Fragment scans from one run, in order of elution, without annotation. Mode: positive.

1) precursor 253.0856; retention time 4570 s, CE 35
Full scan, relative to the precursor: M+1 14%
x = [138.9778,150.9995,152.0633,164.9123,167.0538,169.1361,197.0806,210.9792,212.0843,217.2057,225.0825,237.9026]
ab = [5.5,100.0,7.8,5.5,10.4,7.2,13.8,4.6,6.2,9.1,14.9,14.5]

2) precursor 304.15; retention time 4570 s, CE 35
x = [258.2155]
ab = [100.0]

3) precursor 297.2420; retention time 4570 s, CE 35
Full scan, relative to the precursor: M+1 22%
x = [261.1975,267.3021,279.2800]
ab = [4.9,6.1,100.0]

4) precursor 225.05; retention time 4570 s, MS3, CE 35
x = [165.1186,189.1464,207.0839]
ab = [5.1,9.9,100.0]

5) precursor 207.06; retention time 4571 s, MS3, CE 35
x = [109.2441,147.0802,163.1242,189.1218]
ab = [3.0,4.7,3.6,100.0]

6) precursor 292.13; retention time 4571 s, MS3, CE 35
x = [246.1137,274.1962]
ab = [6.9,100.0]

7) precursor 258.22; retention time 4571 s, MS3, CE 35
x = [190.0171,202.0959,212.1101,240.0951]
ab = [20.4,19.3,44.1,100.0]

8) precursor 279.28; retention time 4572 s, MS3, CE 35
x = [108.9973,113.0116,120.9709,136.8472,151.0444,161.0737,173.1744,175.1102,187.0392,201.2628,203.2407,221.2300,243.2730,261.3185]
ab = [10.1,6.3,6.7,5.6,8.6,15.2,6.3,5.7,8.3,6.0,6.3,10.0,28.3,100.0]

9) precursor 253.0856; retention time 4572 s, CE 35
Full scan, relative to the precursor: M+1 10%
x = [128.8921,137.0466,150.9824,152.0505,169.1465,171.2196,175.9470,180.0877,185.0650,188.9270,206.9724,225.2346,235.1160,238.1674]
ab = [15.2,4.9,100.0,11.5,6.8,5.3,4.1,7.4,5.8,5.1,7.9,6.4,33.3,12.5]

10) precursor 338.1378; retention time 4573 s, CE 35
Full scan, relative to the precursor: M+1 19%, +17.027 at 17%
x = [292.1432]
ab = [100.0]

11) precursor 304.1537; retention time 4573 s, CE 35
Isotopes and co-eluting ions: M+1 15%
x = [258.2204]
ab = [100.0]

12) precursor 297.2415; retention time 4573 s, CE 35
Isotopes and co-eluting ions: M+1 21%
x = [239.1517,261.1919,267.2634,279.2679]
ab = [4.2,8.1,5.3,100.0]

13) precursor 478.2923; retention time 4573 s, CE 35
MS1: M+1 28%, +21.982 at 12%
x = [337.2717,460.2802]
ab = [100.0,7.2]

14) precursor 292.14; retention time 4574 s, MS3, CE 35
x = [246.1569,274.0812]
ab = [6.3,100.0]

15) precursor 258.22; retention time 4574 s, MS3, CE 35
x = [190.0115,202.0873,212.1405,240.1220]
ab = [21.1,20.1,39.4,100.0]

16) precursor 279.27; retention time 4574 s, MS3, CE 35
x = [121.0887,149.0927,151.0555,161.1916,167.1077,169.2469,179.0473,187.3118,195.0304,209.0328,223.0797,243.2545,251.0663,261.2544]
ab = [9.1,6.3,7.0,12.6,5.7,7.4,7.3,14.3,8.0,11.5,12.3,57.2,8.1,100.0]

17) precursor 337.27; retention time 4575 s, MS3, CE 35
x = [97.0337,108.9721,121.0206,123.1377,133.0066,138.9849,147.1097,160.9369,165.2069,175.2326,177.2381,203.1034,245.3130,263.3641]
ab = [18.7,16.3,17.8,21.8,30.8,21.3,27.8,50.9,23.5,27.3,16.8,18.8,100.0,96.6]

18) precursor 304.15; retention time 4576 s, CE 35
x = [258.1381]
ab = [100.0]

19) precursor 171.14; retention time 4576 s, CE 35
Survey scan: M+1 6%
x = [135.1021,153.0579]
ab = [6.8,100.0]

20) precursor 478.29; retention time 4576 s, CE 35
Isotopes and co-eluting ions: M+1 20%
x = [337.3315,460.2403]
ab = [100.0,9.4]

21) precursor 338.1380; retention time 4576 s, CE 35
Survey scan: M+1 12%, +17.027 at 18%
x = [292.1335]
ab = [100.0]

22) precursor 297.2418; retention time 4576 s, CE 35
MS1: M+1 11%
x = [267.2256,279.2364]
ab = [5.1,100.0]

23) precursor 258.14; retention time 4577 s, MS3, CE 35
x = [170.0278,190.1702,202.1113,212.1224,240.1639]
ab = [3.6,18.6,21.6,46.0,100.0]

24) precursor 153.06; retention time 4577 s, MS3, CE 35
x = [80.8916,92.9687,95.0064,96.9586,107.0303,108.9876,111.0337,135.0609]
ab = [7.1,5.7,8.1,3.6,6.8,6.5,4.0,100.0]

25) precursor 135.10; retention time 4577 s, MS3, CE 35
x = [66.8892,78.8911,93.0056,106.9940]
ab = [4.2,23.6,31.7,100.0]

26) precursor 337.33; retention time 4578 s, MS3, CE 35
x = [104.8567,108.9489,119.0000,121.0370,133.0050,135.1969,136.8097,147.0742,151.1556,153.1920,163.1589,175.1452,245.3958,263.1775]
ab = [66.6,28.5,55.2,77.4,51.4,33.2,37.5,88.2,26.5,27.3,27.1,66.1,63.9,100.0]

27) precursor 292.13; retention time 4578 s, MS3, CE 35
x = [246.2426,274.1531]
ab = [6.0,100.0]

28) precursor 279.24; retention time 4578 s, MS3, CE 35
x = [94.8255,119.0111,137.0089,146.9172,167.1555,173.0629,177.0826,181.0652,187.1893,203.1650,221.0664,243.2406,251.2745,261.2936]
ab = [8.8,6.1,9.2,8.6,7.4,5.9,6.8,8.3,9.5,6.5,23.2,33.5,18.1,100.0]

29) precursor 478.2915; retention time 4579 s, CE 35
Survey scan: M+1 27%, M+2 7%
x = [337.3222,460.2107]
ab = [100.0,7.7]

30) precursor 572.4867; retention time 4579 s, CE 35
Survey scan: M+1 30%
x = [299.2658,327.3400,355.2900,383.3247,411.3818,439.3793,473.4099,520.4212,554.2762]
ab = [12.8,76.0,16.2,30.3,28.4,100.0,3.0,4.4,4.6]

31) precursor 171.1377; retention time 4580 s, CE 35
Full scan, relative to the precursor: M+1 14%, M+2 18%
x = [134.9936,152.9809]
ab = [6.9,100.0]

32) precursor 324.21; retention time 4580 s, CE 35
x = [268.2177]
ab = [100.0]

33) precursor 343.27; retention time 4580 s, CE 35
x = [307.2782,324.7088,325.3113]
ab = [3.3,9.7,100.0]

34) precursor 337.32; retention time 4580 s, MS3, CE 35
x = [109.0094,120.9866,123.1883,134.8166,146.9449,148.9781,161.2180,163.1448,175.1250,189.0691,191.3641,203.0428,245.3795,263.3087]
ab = [29.4,10.9,28.0,10.9,22.7,19.1,15.6,45.1,56.2,21.6,16.7,17.9,84.7,100.0]

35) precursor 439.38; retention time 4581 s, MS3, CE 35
x = [155.2959,210.5075,239.2485]
ab = [57.6,100.0,50.3]

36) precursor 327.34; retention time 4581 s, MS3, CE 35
x = [99.0885,155.0023]
ab = [19.4,100.0]

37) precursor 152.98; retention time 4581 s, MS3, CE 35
x = [81.0371,95.0079,96.8925,107.0110,111.0580,135.0407]
ab = [5.8,10.1,3.7,10.2,3.7,100.0]

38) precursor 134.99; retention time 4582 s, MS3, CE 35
x = [78.8523,93.0282,106.9756]
ab = [15.7,25.8,100.0]

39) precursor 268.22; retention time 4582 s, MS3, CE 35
x = [212.0690,252.1727]
ab = [100.0,5.1]

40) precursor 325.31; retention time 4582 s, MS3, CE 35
x = [130.9319,142.9839,165.1151,166.8688,172.9430,177.1754,187.0521,197.0541,211.0618,247.2468,249.5484,265.0938,279.4045,307.2462]
ab = [7.1,7.7,6.8,7.1,6.7,7.0,9.9,10.3,10.1,41.2,6.6,18.8,7.5,100.0]

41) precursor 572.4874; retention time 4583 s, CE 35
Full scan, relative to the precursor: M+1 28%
x = [299.2381,327.2612,355.3304,383.3874,411.4506,439.3853,526.4108]
ab = [8.7,73.4,8.3,40.1,24.4,100.0,4.7]

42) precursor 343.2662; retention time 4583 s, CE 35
x = [325.2385]
ab = [100.0]

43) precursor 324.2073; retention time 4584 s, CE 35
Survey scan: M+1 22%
x = [268.1722]
ab = [100.0]

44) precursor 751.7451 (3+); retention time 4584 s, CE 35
x = [991.3155,1909.5701,1922.5320,1925.7633,1930.1814,1944.6869,1955.2421,1962.2408,1965.2003,1968.5422,1976.6954,1987.2819,1989.3998,1991.3718]
ab = [84.5,66.3,100.0,51.4,53.0,85.0,88.3,53.5,35.4,33.0,36.2,77.7,34.3,60.0]

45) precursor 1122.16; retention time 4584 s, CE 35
x = [687.3345,742.6683,898.6995,963.5137,976.0525,987.6617,990.0508,991.3696,1008.4471,1016.4562,1052.5884,1064.1654,1073.9314,1092.4360]
ab = [33.5,36.0,22.8,40.6,33.2,31.6,29.2,22.6,85.3,26.6,25.7,100.0,44.7,42.7]

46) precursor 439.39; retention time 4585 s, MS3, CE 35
x = [155.1604,210.9950,267.2579,285.3862]
ab = [25.5,100.0,14.8,10.9]

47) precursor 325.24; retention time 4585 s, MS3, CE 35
x = [109.1043,135.1552,137.0821,154.9590,169.0984,183.1044,185.0335,195.0522,197.1074,210.9759,225.2415,246.8646,247.4673,307.3007]
ab = [9.8,6.2,5.2,5.6,8.1,7.1,11.4,8.1,8.3,9.9,7.1,7.3,20.6,100.0]

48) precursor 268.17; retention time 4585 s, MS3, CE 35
x = [212.0600,252.1324]
ab = [100.0,7.8]

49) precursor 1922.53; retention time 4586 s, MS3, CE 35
x = [1765.6162,1783.9946,1810.7285,1844.8921,1862.3018,1880.8757,1881.7749,1894.4641,1898.7637,1903.8330,1907.7578,1908.9370,1909.6931,1912.7107]
ab = [12.8,17.7,8.2,11.9,17.5,10.6,100.0,92.4,20.8,9.8,11.3,32.5,39.7,9.1]

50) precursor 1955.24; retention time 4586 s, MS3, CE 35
x = [1782.1121,1884.1135,1885.1785,1913.9714,1916.6006,1925.8594,1929.5591,1930.9917,1938.5710,1940.4072,1942.9324,1944.8833,1949.8813,1951.1467]
ab = [15.2,15.5,86.2,69.6,12.8,24.7,72.6,72.0,100.0,18.1,12.3,21.0,38.9,22.1]

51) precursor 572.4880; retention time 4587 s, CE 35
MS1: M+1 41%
x = [299.1829,327.3121,355.3871,383.4117,411.3999,439.5085,541.5097,562.9280]
ab = [17.6,71.0,15.0,41.5,20.7,100.0,3.4,3.5]

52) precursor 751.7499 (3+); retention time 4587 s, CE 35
x = [990.9275,991.6591,1940.0555,1955.6149,1968.9938,1973.4587,1984.9122,1987.3058,1989.9723,1993.3915,1996.1785,1996.9568,1998.2281,1999.7019]
ab = [50.4,38.1,27.7,78.6,38.4,15.3,20.5,24.0,28.1,30.1,18.4,79.6,100.0,24.0]

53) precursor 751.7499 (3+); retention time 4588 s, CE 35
x = [991.0963,1867.4159,1918.1342,1948.6340,1949.3141,1962.5790,1973.2411,1976.7272,1983.0004,1986.1830,1991.3333,1993.9364,1995.3680,1996.0286]
ab = [58.2,22.7,37.4,90.3,19.0,54.0,27.6,23.0,32.1,100.0,33.1,85.6,51.4,25.7]

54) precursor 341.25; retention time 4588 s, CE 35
x = [305.3253,323.2562,324.2765]
ab = [4.3,100.0,5.2]

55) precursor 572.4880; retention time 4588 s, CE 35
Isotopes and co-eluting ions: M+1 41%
x = [327.2696,328.2357,355.2471,356.2966,383.3247,411.4743,412.3201,439.4282,440.4790,476.2827,493.5568,513.6628,547.9316,555.5615]
ab = [90.2,45.3,25.9,12.1,24.3,48.5,20.3,100.0,84.6,5.4,7.5,4.7,7.6,7.7]

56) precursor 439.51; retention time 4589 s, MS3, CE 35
x = [137.2012,154.9092,183.2268,211.1220,229.3779,239.0357,285.5515]
ab = [16.2,19.4,31.7,55.1,24.6,100.0,33.4]

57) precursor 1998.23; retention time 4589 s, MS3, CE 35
x = [1861.6865,1873.5706,1930.2686,1939.4539,1950.8708,1952.2642,1972.0176,1973.6890,1979.2544,1982.1790,1987.7942,1988.8508,1993.7317,1995.7380]
ab = [9.1,8.9,21.7,12.8,13.5,71.0,14.5,12.2,15.8,100.0,9.5,11.3,33.3,8.7]

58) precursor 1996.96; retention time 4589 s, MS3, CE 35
x = [1865.2766,1925.9727,1927.2368,1964.5972,1968.1541,1969.5491,1970.8792,1974.7336,1978.2185,1983.7131,1986.8306,1988.9055,1990.0088,1991.2581]
ab = [61.8,16.9,15.8,34.3,25.9,18.4,25.1,16.1,51.0,18.4,18.3,58.8,100.0,25.7]

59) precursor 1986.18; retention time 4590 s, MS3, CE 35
x = [1908.4412,1923.4832,1937.6487,1942.9612,1950.8596,1954.5908,1961.0444,1963.4553,1965.8188,1968.7288,1974.2356,1975.8577,1978.2542,1983.4250]
ab = [13.2,100.0,10.4,7.2,6.6,24.0,12.6,12.0,8.9,25.9,9.5,5.7,60.9,14.4]

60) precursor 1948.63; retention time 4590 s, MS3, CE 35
x = [1704.7500,1739.6086,1800.4724,1891.3718,1896.9885,1916.3367,1925.5676,1929.2751,1930.0471,1931.2727,1934.5251,1936.6174,1943.2288,1946.0154]
ab = [25.2,19.5,100.0,8.5,21.8,7.7,8.8,6.4,20.9,12.9,19.1,11.9,20.6,38.3]

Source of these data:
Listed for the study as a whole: food metagenome, blank sample
MS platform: LTQ-FT (Thermo Fisher Scientific)
Run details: food: Cheese (Parmesan); organism: food metagenome
Title: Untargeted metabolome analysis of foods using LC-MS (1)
